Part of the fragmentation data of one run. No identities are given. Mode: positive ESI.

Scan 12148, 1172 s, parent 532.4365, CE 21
(71.937,28) (124.076,29) (142.123,100) (310.838,31) (319.295,30)
(438.054,33) (519.557,30)

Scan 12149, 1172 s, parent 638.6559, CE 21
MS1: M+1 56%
(71.928,13) (89.958,15) (102.128,100) (103.131,26) (181.892,14)
(244.088,14) (257.178,13) (332.808,14) (405.321,13) (457.071,13)
(513.452,12) (602.487,12)

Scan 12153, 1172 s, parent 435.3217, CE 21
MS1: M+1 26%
(77.073,31) (139.907,32) (184.023,29) (435.325,100)

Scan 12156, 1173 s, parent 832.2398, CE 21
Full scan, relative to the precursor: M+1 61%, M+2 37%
(149.045,11) (181.891,6) (199.850,5) (221.084,9) (239.095,11)
(241.107,6) (281.051,14) (285.010,7) (299.062,19) (309.328,7)
(355.070,65) (359.027,7) (415.038,8) (429.090,12) (443.731,5)
(766.858,6) (832.238,100)

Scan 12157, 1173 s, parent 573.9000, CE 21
(158.964,93) (339.074,98) (452.135,100) (461.057,88) (469.378,99)

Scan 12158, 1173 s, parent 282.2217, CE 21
(64.907,5) (83.032,5) (90.977,4) (153.170,5) (271.285,4)
(282.222,100)

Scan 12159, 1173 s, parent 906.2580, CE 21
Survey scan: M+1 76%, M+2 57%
(355.070,100) (356.214,97) (361.740,80) (449.388,89)

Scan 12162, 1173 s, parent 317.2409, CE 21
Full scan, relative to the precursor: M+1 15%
(91.939,8) (97.086,7) (102.128,100) (182.918,6) (184.079,6)
(243.005,7)

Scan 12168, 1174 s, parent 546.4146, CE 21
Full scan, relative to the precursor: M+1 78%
(64.978,33) (156.138,100) (407.744,37) (507.038,33)

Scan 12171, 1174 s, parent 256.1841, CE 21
(125.107,1) (194.009,4) (256.184,100)

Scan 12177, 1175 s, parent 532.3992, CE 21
(69.000,19) (93.932,18) (142.123,100) (333.919,21) (342.956,21)
(408.939,19) (520.315,18) (529.610,20)

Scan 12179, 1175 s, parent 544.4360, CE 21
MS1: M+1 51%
(134.983,51) (139.933,60) (158.964,100) (167.994,68) (227.083,99)
(309.964,75) (318.188,58) (379.937,62) (382.149,55) (397.964,59)

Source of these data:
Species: Homo sapiens; human cytomegalovirus
Acquired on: Thermo Orbitrap Exploris 240
Study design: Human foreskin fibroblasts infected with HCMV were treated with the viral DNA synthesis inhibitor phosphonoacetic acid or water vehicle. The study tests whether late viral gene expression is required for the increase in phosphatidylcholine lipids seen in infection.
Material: cultured primary fibroblast cells
Treatment: HCMV infection with vehicle (water)
Method: positive mode, reversed phase C18
Time: 72 hours post infection
Strain: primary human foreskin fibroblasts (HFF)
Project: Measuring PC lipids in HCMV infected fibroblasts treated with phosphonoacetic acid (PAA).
